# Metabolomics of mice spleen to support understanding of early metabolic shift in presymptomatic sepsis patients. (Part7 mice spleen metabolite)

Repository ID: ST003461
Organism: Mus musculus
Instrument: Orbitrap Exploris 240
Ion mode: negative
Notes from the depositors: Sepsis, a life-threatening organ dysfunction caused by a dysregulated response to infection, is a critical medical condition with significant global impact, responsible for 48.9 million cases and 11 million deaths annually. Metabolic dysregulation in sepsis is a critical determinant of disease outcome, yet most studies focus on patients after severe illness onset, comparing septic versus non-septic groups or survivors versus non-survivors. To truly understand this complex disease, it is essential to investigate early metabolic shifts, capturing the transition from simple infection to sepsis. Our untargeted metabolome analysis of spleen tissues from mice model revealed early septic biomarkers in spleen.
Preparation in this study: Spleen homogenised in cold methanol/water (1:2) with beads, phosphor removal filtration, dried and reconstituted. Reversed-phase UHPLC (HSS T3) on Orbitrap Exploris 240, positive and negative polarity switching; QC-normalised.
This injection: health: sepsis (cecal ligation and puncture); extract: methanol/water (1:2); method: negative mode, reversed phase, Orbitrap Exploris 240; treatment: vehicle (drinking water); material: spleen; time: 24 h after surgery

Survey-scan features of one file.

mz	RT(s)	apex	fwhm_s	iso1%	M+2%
656.715	294	4.8e4	19	-	-
297.827	294	4.0e4	25	-	-
511.793	295	1.1e5	27	26	-
315.204	295	9.9e4	3	-	-
637.343	295	9.8e4	2	-	-
357.226	295	7.6e4	3	-	-
201.889	295	5.2e4	11	-	-
352.853	295	4.3e4	20	-	-
358.047	295	4.3e4	3	-	-
98.907	295	4.3e4	25	-	-
484.789	295	4.1e4	21	-	-
199.805	295	3.6e4	16	-	-
351.932	296	2.2e5	3	-	-
227.067	296	2.2e5	3	-	-
353.929	296	1.4e5	3	-	-
273.073	296	1.2e5	3	-	-
800.441	296	5.0e4	3	119	-
357.251	296	1.3e5	3	-	-
263.044	296	1.3e5	3	-	-
466.279	296	1.1e5	3	-	-
815.929	296	4.8e4	2	-	-
487.234	296	4.4e4	3	-	-
616.298	297	2.0e5	3	33	33
326.830	297	1.3e5	27	-	-
518.249	297	1.2e5	3	-	-
396.026	297	1.2e5	3	-	-
385.997	297	1.0e5	3	-	-
375.969	297	7.0e4	3	-	-
227.905	297	6.2e4	19	-	-
377.966	297	4.4e4	3	-	-
359.157	297	3.7e4	3	-	-
298.835	297	3.6e4	11	-	-
134.988	298	9.6e4	60	-	-
420.226	298	8.3e4	3	-	-
250.884	298	3.7e4	25	-	-
248.887	298	9.9e4	26	-	-
723.932	299	1.7e5	3	65	-
695.421	299	1.1e5	3	79	-
718.424	299	6.0e4	3	-	-
747.437	299	5.1e4	3	-	-
850.947	300	2.6e5	3	91	-
371.981	300	2.2e5	3	-	-
361.953	300	2.0e5	2	-	-
325.989	300	2.0e5	3	-	-
337.012	300	1.4e5	2	-	-
338.015	300	1.2e5	3	-	-
363.950	300	1.0e5	3	-	-
300.042	300	7.5e4	3	-	-
258.146	300	5.5e4	3	-	-
524.284	300	3.5e4	3	-	-
320.092	300	1.9e5	3	-	-
289.104	300	1.6e5	3	-	-
334.081	300	1.5e5	3	-	-
327.987	300	1.2e5	3	-	-
290.013	300	4.5e4	3	-	-
414.034	300	3.7e4	3	-	-
261.109	301	1.3e5	3	-	-
324.168	301	1.1e5	3	-	-
244.130	301	9.7e4	4	-	-
386.113	301	4.6e4	3	-	-
439.195	302	1.6e5	3	19	-
358.047	302	6.0e4	3	-	-
345.214	302	5.7e4	3	-	-
420.098	303	4.1e4	3	-	-
480.991	303	3.9e4	3	-	-
389.943	303	3.8e4	3	-	-
335.061	304	9.9e4	3	-	-
429.912	304	9.7e4	3	-	-
427.915	304	9.5e4	4	-	-
305.047	304	9.2e4	3	-	-
512.929	304	8.1e4	3	-	-
395.932	304	6.1e4	3	-	-
414.945	304	6.0e4	3	-	-
383.043	304	5.4e4	3	-	-
366.998	304	4.8e4	3	-	-
466.923	304	4.4e4	3	-	-
511.921	304	4.4e4	3	-	-
135.032	304	4.3e4	3	-	-
434.986	304	3.4e4	3	-	-
272.162	306	1.6e5	3	-	-
400.257	306	7.0e4	3	-	-
237.934	306	6.8e4	6	-	-
943.980	306	5.0e4	3	102	-
851.512	306	4.3e4	3	-	-
141.913	306	3.9e4	9	-	-
267.099	306	2.6e5	3	-	-
357.251	306	6.0e4	4	-	-
227.905	306	5.3e4	8	-	-
396.077	307	1.1e5	2	-	-
486.221	307	9.3e4	3	-	-
427.007	307	7.7e4	2	-	-
406.949	307	5.9e4	3	-	-
332.031	308	1.1e5	3	-	-
322.003	308	9.4e4	3	-	-
301.049	308	9.0e4	3	-	-
311.974	308	6.6e4	3	-	-
290.013	308	5.5e4	3	-	-
327.986	308	2.4e5	3	-	-
338.015	308	1.6e5	3	-	-
300.041	308	9.6e4	3	-	-
